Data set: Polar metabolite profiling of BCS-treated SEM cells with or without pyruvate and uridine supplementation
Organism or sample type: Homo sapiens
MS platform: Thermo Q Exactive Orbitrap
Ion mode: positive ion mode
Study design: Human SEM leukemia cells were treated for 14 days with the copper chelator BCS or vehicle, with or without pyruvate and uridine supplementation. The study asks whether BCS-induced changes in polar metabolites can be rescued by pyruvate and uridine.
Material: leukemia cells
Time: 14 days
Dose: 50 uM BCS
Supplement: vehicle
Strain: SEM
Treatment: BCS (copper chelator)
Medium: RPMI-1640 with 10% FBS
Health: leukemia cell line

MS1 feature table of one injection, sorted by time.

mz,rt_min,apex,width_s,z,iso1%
388.020,13.66,6.1e4,12,-,-
385.071,13.66,6.1e4,11,-,-
401.048,13.66,5.5e4,11,-,-
258.060,13.66,4.5e4,9,-,-
100.087,13.68,5.8e5,56,1,5
367.132,13.68,2.3e5,11,-,-
366.038,13.68,2.3e5,11,1,13
286.055,13.68,9.7e4,11,-,-
407.052,13.68,5.3e4,11,-,-
212.055,13.68,5.2e4,11,-,-
382.013,13.68,4.2e4,9,-,-
714.720,13.79,1.1e5,26,-,-
714.804,13.79,1.1e5,28,-,-
714.970,13.79,6.3e4,31,-,-
779.874,13.87,4.7e4,11,-,-
779.602,13.89,1.0e5,17,-,-
714.553,13.92,1.0e5,39,-,-
714.386,13.92,5.0e4,12,-,-
779.420,13.94,7.7e4,23,-,-
175.109,13.97,1.9e5,17,-,-
779.693,13.97,1.4e5,15,-,-
714.637,13.97,1.0e5,28,-,-
175.108,13.97,7.0e4,12,-,-
70.065,13.99,1.7e5,9,-,-
185.118,13.99,1.3e5,15,-,-
857.561,13.99,4.5e4,23,-,-
779.511,14.02,9.4e4,17,-,-
779.784,14.02,8.3e4,29,-,-
175.057,14.02,7.5e4,23,-,-
253.096,14.02,5.7e4,25,-,-
779.328,14.02,5.5e4,22,-,-
186.196,14.05,4.5e4,410,-,-
175.104,14.05,4.4e4,22,-,-
176.116,14.07,5.6e5,22,1,6
158.092,14.07,3.7e5,22,-,-
714.887,14.07,8.2e4,39,-,-
238.114,14.07,7.3e4,20,-,-
175.130,14.07,6.9e4,22,-,-
179.091,14.07,6.3e4,29,-,-
157.108,14.07,5.0e4,20,-,-
197.101,14.10,4.9e5,20,-,-
218.186,14.10,3.0e5,57,1,14
130.097,14.10,2.5e5,20,-,-
184.130,14.10,2.2e5,22,-,-
70.065,14.10,1.9e5,8,-,-
185.135,14.10,1.1e5,18,-,-
167.103,14.10,9.1e4,23,-,-
254.092,14.10,5.5e4,15,-,-
213.074,14.10,5.1e4,15,-,-
212.212,14.10,5.0e4,442,-,-
252.188,14.10,4.1e4,394,-,-
219.082,14.12,1.7e5,20,-,-
187.131,14.12,7.3e4,22,-,-
714.469,14.12,5.8e4,26,-,-
175.112,14.15,3.1e5,14,-,-
207.109,14.15,2.0e5,18,-,-
185.118,14.15,1.8e5,22,-,-
138.105,14.15,1.0e5,22,-,-
175.111,14.17,2.9e5,20,-,-
116.070,14.17,1.4e5,28,-,-
75.075,14.17,8.3e4,20,-,-
229.090,14.17,6.4e4,23,-,-
175.059,14.17,4.6e4,12,-,-
136.021,14.20,2.4e5,607,-,-
175.180,14.20,9.1e4,22,-,-
153.091,14.20,8.0e4,490,-,-
621.188,14.20,6.4e4,9,-,-
993.297,14.20,5.2e4,19,-,-
82.013,14.20,4.7e4,410,-,-
326.252,14.20,4.7e4,112,-,-
617.942,14.20,4.6e4,20,-,-
685.196,14.20,4.6e4,91,-,-
109.101,14.20,4.6e4,418,-,-
300.200,14.20,4.4e4,352,-,-
127.111,14.20,4.3e4,427,-,-
122.084,14.20,4.1e4,20,-,-
759.213,14.23,4.4e4,470,-,-
175.127,14.25,1.5e5,17,-,-
828.418,14.25,9.7e4,8,-,-
72.081,14.28,2.1e5,290,-,-
125.107,14.28,4.9e4,306,-,-
428.034,14.33,4.6e4,19,-,-
173.117,14.51,4.3e4,227,-,-
189.134,14.59,1.0e5,20,-,-
521.063,14.64,4.6e4,17,-,-
827.750,14.77,4.2e4,8,-,-
88.075,15.03,5.7e5,348,-,-
137.096,15.03,4.8e4,227,-,-
87.104,15.08,4.2e4,169,-,-
241.154,15.13,6.1e4,475,-,-
168.138,15.13,4.3e4,171,-,-
257.932,15.16,1.1e5,20,-,-
262.888,15.21,4.1e4,19,-,-
436.340,15.26,5.0e4,284,-,-
456.936,15.31,6.2e4,16,-,-
296.044,15.34,5.2e4,118,-,-
141.091,15.75,6.7e4,468,-,-
89.107,16.14,1.3e5,277,-,-
141.051,16.27,4.6e4,291,-,-
184.180,16.33,1.4e5,471,-,-
